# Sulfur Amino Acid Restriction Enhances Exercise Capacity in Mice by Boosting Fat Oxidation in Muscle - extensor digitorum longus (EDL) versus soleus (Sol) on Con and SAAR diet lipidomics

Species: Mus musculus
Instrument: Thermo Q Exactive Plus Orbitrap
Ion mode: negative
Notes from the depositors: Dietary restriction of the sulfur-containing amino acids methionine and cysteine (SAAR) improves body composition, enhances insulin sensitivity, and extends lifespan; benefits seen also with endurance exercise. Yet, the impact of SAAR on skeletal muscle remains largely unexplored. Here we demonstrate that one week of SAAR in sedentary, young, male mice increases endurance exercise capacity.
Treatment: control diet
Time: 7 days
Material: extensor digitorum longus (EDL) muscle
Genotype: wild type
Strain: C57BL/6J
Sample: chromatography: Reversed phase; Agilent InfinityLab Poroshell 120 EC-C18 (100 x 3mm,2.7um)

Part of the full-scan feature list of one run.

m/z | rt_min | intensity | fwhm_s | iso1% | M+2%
255.822 | 5.57 | 5.2e6 | 37 | - | -
257.819 | 5.57 | 5.0e6 | 37 | - | -
219.846 | 5.57 | 2.5e6 | 34 | - | -
259.816 | 5.57 | 1.7e6 | 35 | - | -
221.843 | 5.57 | 1.5e6 | 34 | - | -
521.261 | 5.66 | 1.6e6 | 32 | 29 | -
509.261 | 5.66 | 1.3e6 | 31 | 27 | -
433.208 | 5.69 | 2.7e6 | 31 | 23 | -
447.224 | 5.69 | 2.0e6 | 30 | 25 | -
215.129 | 5.97 | 1.6e6 | 14 | 13 | -
242.176 | 6.04 | 4.7e6 | 11 | 14 | -
329.176 | 6.27 | 8.7e6 | 11 | 21 | -
299.187 | 6.29 | 3.3e6 | 13 | 18 | -
877.429 | 6.32 | 1.7e6 | 10 | 42 | -
729.356 | 6.34 | 1.1e7 | 10 | 36 | 11
313.145 | 6.34 | 5.1e6 | 10 | 20 | -
803.392 | 6.34 | 4.5e6 | 11 | 39 | 13
229.145 | 6.34 | 1.9e6 | 14 | 15 | -
447.224 | 6.36 | 2.6e6 | 14 | 24 | -
765.332 | 6.36 | 2.2e6 | 8 | 38 | 38
718.314 | 6.36 | 1.5e6 | 10 | 37 | -
537.256 | 6.36 | 1.3e6 | 11 | 28 | -
577.287 | 6.36 | 1.3e6 | 36 | 31 | -
655.319 | 6.39 | 2.2e7 | 11 | 34 | 9
691.295 | 6.39 | 5.0e6 | 10 | 32 | 39
215.165 | 6.39 | 1.7e6 | 12 | - | -
635.329 | 6.39 | 1.4e6 | 28 | 34 | -
861.434 | 6.39 | 1.3e6 | 11 | 46 | -
581.282 | 6.41 | 3.2e7 | 11 | 30 | 7
213.150 | 6.41 | 2.3e7 | 12 | 13 | -
477.235 | 6.41 | 8.8e6 | 11 | 24 | -
617.259 | 6.41 | 7.4e6 | 11 | 31 | 34
475.256 | 6.41 | 1.9e6 | 32 | 31 | -
579.303 | 6.41 | 1.4e6 | 26 | - | -
787.397 | 6.43 | 2.6e6 | 12 | 46 | 12
644.277 | 6.43 | 2.5e6 | 11 | 28 | -
269.140 | 6.43 | 1.7e6 | 14 | - | -
713.361 | 6.46 | 5.6e6 | 12 | 36 | 11
345.171 | 6.46 | 5.5e6 | 11 | 23 | -
297.171 | 6.46 | 2.9e6 | 12 | 18 | -
